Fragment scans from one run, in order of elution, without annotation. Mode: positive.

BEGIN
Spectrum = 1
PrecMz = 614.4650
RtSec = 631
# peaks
85.110 9
89.059 37
99.116 6
133.088 100
134.097 8
161.117 9
176.993 9
177.107 13
177.114 53
177.130 12
183.216 8
221.143 14
225.122 9
265.165 11
265.175 9
271.103 6
273.151 12
291.232 8
315.293 12
327.214 8
353.229 7
371.222 9
394.992 9
415.250 13
454.075 8
516.200 20
531.262 10
540.394 9
553.436 6
555.319 10
574.382 9
597.461 37
598.440 10
598.458 7
606.342 7
END

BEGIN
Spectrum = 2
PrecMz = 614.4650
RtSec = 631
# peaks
85.101 12
89.060 40
95.049 6
113.135 12
117.092 14
133.086 100
134.092 14
161.119 7
177.106 22
177.116 38
221.137 15
239.158 5
259.178 17
265.160 7
271.262 9
279.100 5
310.206 7
315.290 22
315.302 11
372.236 7
375.760 6
397.239 6
398.270 6
405.331 11
415.248 12
415.269 6
416.297 6
453.235 6
468.177 5
482.342 10
509.424 7
553.452 12
554.419 8
555.408 6
597.443 9
598.459 21
END

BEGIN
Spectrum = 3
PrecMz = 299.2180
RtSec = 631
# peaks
71.084 30
83.088 30
85.101 27
95.082 85
95.094 54
97.104 25
100.026 25
105.032 23
105.039 69
107.085 25
109.102 100
111.116 47
112.125 30
124.114 23
133.034 59
133.066 25
161.126 32
169.027 30
174.101 43
176.113 49
180.111 47
183.120 60
185.140 54
188.110 30
194.207 26
201.165 25
217.893 41
218.074 25
227.165 47
231.125 27
257.162 33
269.109 35
272.032 38
272.242 27
281.225 35
283.265 31
END

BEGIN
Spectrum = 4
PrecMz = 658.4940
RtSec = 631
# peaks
89.059 19
98.995 8
117.087 7
127.150 13
131.070 8
133.085 100
161.121 8
175.102 7
177.104 6
177.118 18
221.132 14
221.144 23
240.159 5
263.160 5
266.167 5
271.253 10
309.189 7
310.198 8
315.278 9
315.293 13
346.714 12
369.202 5
459.277 25
487.240 6
530.305 5
541.320 7
580.328 6
583.427 6
618.325 5
624.374 7
641.396 6
641.459 8
641.480 34
642.412 6
642.484 23
649.887 8
END

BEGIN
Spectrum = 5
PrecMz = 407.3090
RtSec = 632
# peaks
55.054 6
69.068 5
71.085 10
85.099 17
85.110 7
89.056 47
89.060 100
89.067 40
95.088 5
97.101 5
109.071 8
121.105 5
124.936 15
133.083 34
133.090 30
134.087 5
140.003 5
150.062 6
161.133 6
170.990 5
175.132 5
177.109 11
195.120 10
197.134 5
263.197 5
264.099 5
283.952 5
287.079 8
318.040 8
338.303 7
348.263 5
361.173 7
361.320 7
367.195 32
367.251 5
368.203 5
END

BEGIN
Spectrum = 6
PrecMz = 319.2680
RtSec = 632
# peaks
70.066 50
79.062 33
81.070 36
93.062 23
93.069 80
95.054 42
95.086 89
95.090 97
107.086 21
109.095 24
109.104 27
121.104 100
123.081 21
125.061 30
131.086 29
133.095 27
137.134 26
147.021 24
148.032 26
149.053 27
149.136 35
161.106 23
163.151 29
167.060 46
175.858 24
193.065 24
217.109 32
217.181 30
222.183 31
233.139 48
238.171 43
250.132 44
276.153 36
278.244 49
279.090 45
279.244 26
END

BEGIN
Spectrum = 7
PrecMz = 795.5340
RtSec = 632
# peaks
73.029 1
337.149 1
385.424 1
407.373 1
553.307 1
560.983 1
685.832 1
693.323 1
749.418 1
766.399 1
780.604 1
795.542 100
END

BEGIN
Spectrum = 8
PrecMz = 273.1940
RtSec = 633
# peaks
55.058 15
69.069 16
71.085 72
71.092 34
85.102 16
92.967 15
93.974 18
96.098 42
107.082 14
109.052 24
119.086 19
128.987 23
137.964 19
139.043 17
139.048 14
145.027 31
146.062 35
147.085 14
150.905 17
151.063 16
159.120 14
169.054 22
181.092 15
184.039 24
203.966 16
225.860 15
226.870 15
229.070 15
231.112 39
244.109 19
246.107 16
256.260 16
258.112 36
258.130 13
259.133 100
259.142 34
END

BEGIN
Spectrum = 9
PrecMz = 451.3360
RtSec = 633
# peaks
57.072 10
71.086 21
71.092 7
85.103 9
85.109 4
86.109 5
89.060 100
90.065 8
97.102 5
97.109 6
133.085 42
134.084 4
135.079 5
142.919 7
151.140 7
155.032 4
164.147 6
165.058 5
177.118 10
190.959 5
208.932 6
299.208 4
314.151 7
319.185 8
352.306 4
363.240 5
367.106 6
369.322 11
370.211 8
388.345 8
392.260 9
398.723 9
406.335 10
407.329 5
411.271 11
415.304 4
END

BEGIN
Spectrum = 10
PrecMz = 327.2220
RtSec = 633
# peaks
75.030 27
89.058 20
94.071 28
96.082 17
105.068 21
120.080 25
134.059 20
134.070 28
146.082 17
147.097 26
155.085 17
156.196 17
165.073 31
169.109 17
171.116 36
180.873 25
190.166 17
205.103 17
208.021 37
215.067 27
216.047 33
216.186 33
216.753 40
219.119 30
225.015 18
225.095 30
225.151 25
240.173 22
265.047 21
281.195 19
285.224 29
285.236 100
286.244 62
287.237 41
298.246 19
309.235 18
END

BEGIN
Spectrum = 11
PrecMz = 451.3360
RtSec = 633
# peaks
57.069 8
71.087 11
85.104 10
89.060 100
99.125 10
111.123 11
113.138 11
127.009 5
127.152 9
129.098 5
133.085 64
134.085 8
142.951 5
155.048 9
159.118 4
169.111 5
175.085 6
177.119 9
200.911 5
209.092 5
238.157 5
239.145 5
260.102 5
265.173 4
292.152 5
310.158 6
327.135 5
333.202 6
333.214 12
365.227 5
369.206 5
371.167 9
385.193 6
405.240 6
411.249 4
451.332 19
END

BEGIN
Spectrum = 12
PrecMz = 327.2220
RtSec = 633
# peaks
94.065 13
106.063 17
107.083 13
111.116 12
115.015 13
117.059 16
145.077 14
147.093 49
147.103 29
157.103 16
161.108 28
167.087 13
168.046 18
171.089 24
172.078 15
173.038 15
178.082 13
180.878 17
203.107 15
204.801 14
222.011 13
225.160 15
226.130 14
227.118 14
233.037 21
267.109 14
269.005 17
285.234 100
286.218 52
286.229 45
286.243 14
287.239 24
287.276 13
310.172 23
310.239 21
310.260 17
END

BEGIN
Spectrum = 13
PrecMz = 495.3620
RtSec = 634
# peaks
57.075 6
71.083 13
73.068 7
83.090 6
85.103 9
85.943 4
89.061 100
90.069 6
99.124 4
111.119 7
127.156 7
133.086 51
147.064 5
169.186 5
177.107 12
177.117 9
213.224 4
216.112 7
221.159 6
257.160 4
257.247 9
267.102 5
283.185 7
302.915 4
333.295 4
341.196 6
433.357 4
436.393 4
451.372 6
455.291 4
460.296 9
467.308 6
467.823 7
476.732 4
478.478 18
495.357 5
END

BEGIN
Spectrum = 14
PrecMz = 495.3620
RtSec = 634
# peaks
57.071 9
71.086 21
85.103 13
86.109 7
89.060 100
90.065 4
91.059 4
97.103 8
100.114 9
100.130 9
111.116 11
113.135 8
117.090 5
117.960 7
133.086 89
175.095 4
177.109 9
177.116 19
215.129 5
221.139 5
238.895 7
239.161 19
317.149 7
332.014 5
334.136 4
341.275 4
371.155 4
379.273 4
409.356 5
417.315 4
455.308 7
467.298 6
477.388 4
END

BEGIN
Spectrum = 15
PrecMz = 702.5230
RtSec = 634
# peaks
87.044 5
89.057 8
97.099 5
99.116 7
111.115 4
131.071 10
133.087 100
133.101 14
161.122 7
177.114 25
181.191 5
183.220 7
188.100 5
221.139 22
223.161 8
271.273 7
311.199 5
315.289 17
321.232 4
403.356 5
421.127 5
459.281 7
468.007 8
493.299 5
501.968 8
503.327 5
509.140 6
571.038 11
657.223 5
658.145 6
659.361 5
663.016 9
685.506 31
685.533 9
686.510 20
702.515 26
END

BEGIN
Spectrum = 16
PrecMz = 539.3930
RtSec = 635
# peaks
71.087 17
73.064 8
87.045 9
89.059 69
89.064 56
99.118 7
113.135 19
117.089 6
124.903 5
125.134 3
131.076 12
133.087 100
134.094 7
177.111 38
177.120 9
195.128 7
213.229 9
221.152 5
257.257 16
284.165 4
299.100 4
323.295 6
327.197 5
339.313 4
412.218 7
442.232 6
460.265 4
481.233 4
498.324 3
499.300 8
499.343 4
500.338 5
521.319 4
523.251 4
529.283 4
539.391 16
END

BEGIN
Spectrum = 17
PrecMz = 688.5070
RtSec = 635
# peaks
57.067 5
71.082 5
73.062 5
73.068 5
85.099 5
89.062 77
113.131 6
117.093 27
131.069 10
133.086 100
134.088 5
169.195 14
177.112 55
177.119 19
178.120 5
213.219 12
213.227 11
221.129 7
221.142 36
257.243 28
257.256 30
258.253 5
301.272 18
302.287 7
309.197 5
345.312 5
353.231 7
354.222 6
415.257 8
503.301 18
504.309 7
550.287 5
643.355 6
671.500 51
672.497 16
688.515 65
END

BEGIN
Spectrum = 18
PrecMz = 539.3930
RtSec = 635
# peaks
71.088 12
72.090 3
85.102 11
89.059 60
89.066 21
90.059 3
100.118 4
113.060 2
117.094 12
131.091 2
133.087 100
135.110 12
143.045 5
169.193 4
177.113 27
221.149 5
237.106 3
257.244 3
283.167 4
299.216 3
312.123 3
319.185 2
400.365 4
455.344 3
460.098 3
466.288 4
467.284 3
489.169 2
495.316 2
499.318 3
499.357 2
539.394 7
END

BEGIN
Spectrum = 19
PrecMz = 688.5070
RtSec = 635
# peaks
71.085 3
85.106 4
89.060 32
97.108 3
111.126 3
117.092 14
125.141 3
131.068 5
133.086 100
134.086 3
134.094 7
135.104 3
161.117 10
169.198 12
177.112 38
177.123 5
178.112 4
179.130 3
213.222 11
214.225 3
221.139 21
257.249 27
258.244 4
258.257 4
265.160 4
265.169 3
283.178 5
301.271 22
306.205 4
309.198 4
353.222 7
415.270 3
503.306 9
503.331 5
671.495 37
672.500 26
END

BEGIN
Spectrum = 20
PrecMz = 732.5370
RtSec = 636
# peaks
71.087 2
89.061 59
97.105 5
99.117 3
117.088 11
117.096 11
133.087 100
134.086 2
161.118 6
169.191 9
175.094 7
175.104 7
177.112 52
178.121 3
213.224 12
219.125 3
221.143 19
257.248 39
258.254 11
265.162 12
301.275 25
302.281 10
309.187 4
351.206 4
353.219 9
441.271 2
520.742 2
547.335 11
548.320 3
627.472 3
628.477 2
649.488 4
671.505 2
715.522 66
716.518 28
717.523 5
END

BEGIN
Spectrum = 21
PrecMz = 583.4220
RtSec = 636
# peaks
57.070 3
71.085 6
85.104 4
89.059 53
89.064 13
90.065 7
99.118 5
113.130 3
125.140 2
131.073 3
133.088 100
134.091 4
163.036 3
169.198 9
177.111 21
178.119 4
185.885 4
194.115 4
221.140 3
257.247 6
267.134 5
285.099 2
301.271 5
348.231 3
354.111 3
371.241 2
403.260 3
407.252 3
413.156 2
438.443 7
447.240 3
463.252 2
476.292 2
539.277 4
543.297 3
565.343 3
END

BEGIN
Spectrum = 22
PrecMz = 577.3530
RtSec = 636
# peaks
534.840 97
537.340 100
END

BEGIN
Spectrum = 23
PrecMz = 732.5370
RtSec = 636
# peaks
85.103 6
87.047 6
89.060 41
117.091 13
131.073 8
133.086 79
134.095 5
135.106 3
161.119 5
169.194 8
175.096 7
177.112 53
178.114 4
213.220 6
221.132 4
221.143 14
222.150 3
257.249 54
258.252 5
265.162 9
301.276 21
301.292 3
302.274 3
302.288 3
309.189 8
345.303 3
353.211 3
353.224 3
397.240 6
495.382 2
529.309 2
547.329 8
548.345 3
715.524 58
716.529 35
732.546 100
END

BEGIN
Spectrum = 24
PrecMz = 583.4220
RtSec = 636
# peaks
85.101 7
85.108 4
89.061 65
90.116 4
111.125 4
113.128 3
113.134 4
122.066 4
125.132 7
127.142 4
127.148 5
133.088 100
134.089 5
169.204 5
177.113 7
177.122 13
179.134 10
216.802 6
221.147 4
257.257 3
259.139 3
266.092 3
305.248 5
309.191 4
319.063 5
327.818 3
350.285 3
406.652 3
411.299 6
412.279 5
461.227 6
483.356 4
523.195 3
538.328 4
539.272 20
542.295 5
END

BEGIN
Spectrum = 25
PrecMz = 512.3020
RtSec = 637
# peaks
89.060 80
117.091 17
133.088 100
169.196 19
175.149 19
269.220 17
313.310 18
407.336 21
435.333 31
452.824 12
463.431 13
467.351 18
470.811 34
END

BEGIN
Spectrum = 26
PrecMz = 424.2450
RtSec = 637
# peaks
79.047 22
80.053 44
89.061 50
109.097 21
125.092 22
131.087 23
133.089 35
134.011 23
137.136 29
157.107 30
178.166 20
178.174 30
189.130 40
197.141 35
205.122 22
213.129 20
227.136 20
267.129 45
281.234 22
286.123 27
324.299 28
327.077 36
330.186 32
335.969 25
342.185 22
343.371 23
373.696 24
378.308 54
380.398 73
383.142 19
383.207 34
383.221 30
384.205 65
385.179 50
385.188 100
END

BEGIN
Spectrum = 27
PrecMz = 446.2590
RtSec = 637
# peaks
89.060 28
93.071 33
107.087 40
111.072 33
125.088 100
149.103 40
171.109 58
212.157 28
217.102 29
231.215 61
233.061 33
236.120 50
238.074 54
259.140 40
281.195 32
299.200 31
304.261 35
341.249 28
363.191 33
364.302 78
376.203 29
387.322 61
389.321 85
390.374 29
403.318 29
405.307 35
428.327 36
428.342 71
END

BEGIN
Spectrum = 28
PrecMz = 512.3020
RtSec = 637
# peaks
81.075 24
89.061 55
95.089 22
133.071 27
133.087 100
177.114 54
189.165 53
191.186 17
217.153 17
228.189 19
276.977 23
277.193 26
302.225 17
305.168 29
331.092 20
338.354 18
363.802 32
407.323 19
431.048 16
444.995 22
453.281 17
457.326 28
467.340 26
468.330 17
472.316 32
494.328 16
495.321 51
END

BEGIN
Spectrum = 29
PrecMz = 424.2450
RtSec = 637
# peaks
85.097 49
100.117 98
107.089 49
111.119 54
125.098 68
156.071 51
174.088 49
175.096 68
179.035 46
193.159 54
211.156 100
233.234 63
239.124 59
247.114 49
253.137 71
254.289 51
257.200 78
258.166 66
262.174 51
287.127 46
297.186 54
300.213 78
322.272 88
324.263 68
327.140 54
333.660 54
343.139 78
350.351 76
365.245 51
373.247 90
380.384 51
383.212 59
385.194 54
404.228 51
END

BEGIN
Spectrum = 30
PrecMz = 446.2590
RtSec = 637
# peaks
69.038 100
84.083 29
100.110 29
102.070 62
107.055 35
117.066 29
139.967 29
145.101 75
155.097 29
177.919 29
179.996 41
180.111 29
181.090 29
193.121 31
199.151 35
203.106 49
227.186 29
240.182 29
293.212 41
301.685 41
317.158 38
327.219 38
342.299 38
355.281 84
357.229 60
372.228 43
405.236 29
405.258 47
405.273 44
429.171 76
432.839 34
444.052 32
END

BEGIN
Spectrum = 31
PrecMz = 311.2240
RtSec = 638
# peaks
77.036 33
81.028 34
93.065 34
95.084 69
109.103 49
121.101 38
123.121 41
124.100 100
125.075 39
137.130 36
149.129 46
161.137 31
162.095 30
169.107 75
171.104 38
173.132 30
177.161 30
179.070 34
186.140 70
198.103 64
202.118 31
224.914 31
227.139 57
227.151 38
230.149 46
240.146 34
242.112 52
251.187 33
252.064 38
255.190 39
268.208 38
269.112 33
270.070 57
271.172 33
271.196 33
294.214 87
END

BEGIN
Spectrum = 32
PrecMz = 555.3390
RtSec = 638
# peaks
59.055 42
161.141 62
177.117 78
254.250 57
283.175 41
295.109 41
322.255 59
338.098 38
361.033 62
397.224 54
405.192 62
408.300 58
410.226 39
424.266 43
433.153 46
447.284 64
452.899 45
457.994 43
468.208 39
522.394 71
523.795 100
538.321 43
END

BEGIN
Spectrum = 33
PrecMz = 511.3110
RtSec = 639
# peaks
161.138 72
181.189 28
194.123 23
237.187 36
246.095 23
277.227 28
299.105 20
301.136 21
311.295 100
311.307 41
312.296 31
313.310 58
427.310 31
444.352 22
470.310 22
471.339 36
END

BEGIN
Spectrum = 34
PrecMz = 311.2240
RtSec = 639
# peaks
95.083 37
101.063 37
107.091 35
109.099 72
109.107 100
123.081 35
123.116 40
143.122 61
144.078 35
149.127 35
158.103 35
175.111 37
186.183 37
188.140 51
191.172 35
199.135 40
200.102 67
200.205 37
202.117 42
204.182 40
212.090 60
213.084 93
213.103 37
223.099 35
235.119 44
237.152 53
239.085 68
241.113 37
265.002 37
265.103 42
271.169 35
293.133 37
294.225 82
297.188 47
297.242 49
311.221 44
END

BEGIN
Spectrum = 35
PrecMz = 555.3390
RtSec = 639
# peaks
89.062 27
117.094 28
131.065 33
133.085 82
156.080 50
219.144 45
221.142 33
246.201 46
272.178 33
273.084 32
279.096 34
345.686 30
347.183 37
504.850 100
515.335 45
516.417 39
END

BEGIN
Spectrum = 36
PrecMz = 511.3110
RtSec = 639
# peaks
238.156 47
275.245 29
312.294 38
313.251 29
425.345 60
471.303 100
471.324 39
END

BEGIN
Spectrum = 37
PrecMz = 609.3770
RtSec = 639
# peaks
117.090 40
155.108 38
156.175 41
170.089 35
189.056 37
242.091 37
288.201 38
311.245 41
317.218 35
355.285 40
361.348 38
375.135 43
399.359 48
440.277 35
443.360 32
463.319 32
467.154 38
473.347 33
475.107 35
476.328 40
490.197 63
529.283 32
553.339 41
555.409 38
560.286 33
563.010 40
563.189 40
566.280 35
567.406 37
569.252 37
573.141 37
579.317 38
580.346 100
588.261 38
593.363 41
603.398 49
END

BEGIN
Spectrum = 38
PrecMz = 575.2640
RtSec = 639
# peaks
455.337 100
END

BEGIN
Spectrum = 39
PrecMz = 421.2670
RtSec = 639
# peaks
71.084 6
81.077 4
83.068 4
100.041 20
111.089 12
127.145 4
151.997 4
156.150 4
173.141 4
179.995 7
182.118 4
206.146 10
206.157 13
210.150 5
213.043 4
243.083 6
248.163 28
249.173 4
251.735 5
261.815 4
266.189 4
321.148 10
322.274 59
324.291 19
325.728 5
334.000 4
334.243 5
335.184 4
340.109 4
340.290 10
348.198 6
363.291 4
374.306 100
375.300 9
375.321 44
404.244 40
END

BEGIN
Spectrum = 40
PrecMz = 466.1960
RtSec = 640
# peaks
71.089 6
94.075 5
140.155 6
162.998 12
164.103 5
169.092 6
183.067 17
184.071 5
221.141 5
224.948 49
240.092 7
276.307 5
305.255 6
307.797 5
312.194 5
329.075 6
340.258 13
345.221 6
348.252 5
358.283 6
366.204 6
384.225 5
384.251 28
385.181 100
385.237 5
393.254 18
399.194 5
402.352 6
404.222 5
424.385 6
425.254 6
449.398 6
463.272 6
END

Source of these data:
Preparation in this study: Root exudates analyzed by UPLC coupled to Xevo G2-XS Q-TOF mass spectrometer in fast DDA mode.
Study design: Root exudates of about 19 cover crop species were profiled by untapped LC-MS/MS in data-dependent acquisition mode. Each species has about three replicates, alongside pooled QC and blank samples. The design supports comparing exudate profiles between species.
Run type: pooled QC
Dataset: CoverCrop RootExudates LCMS/MS DDA
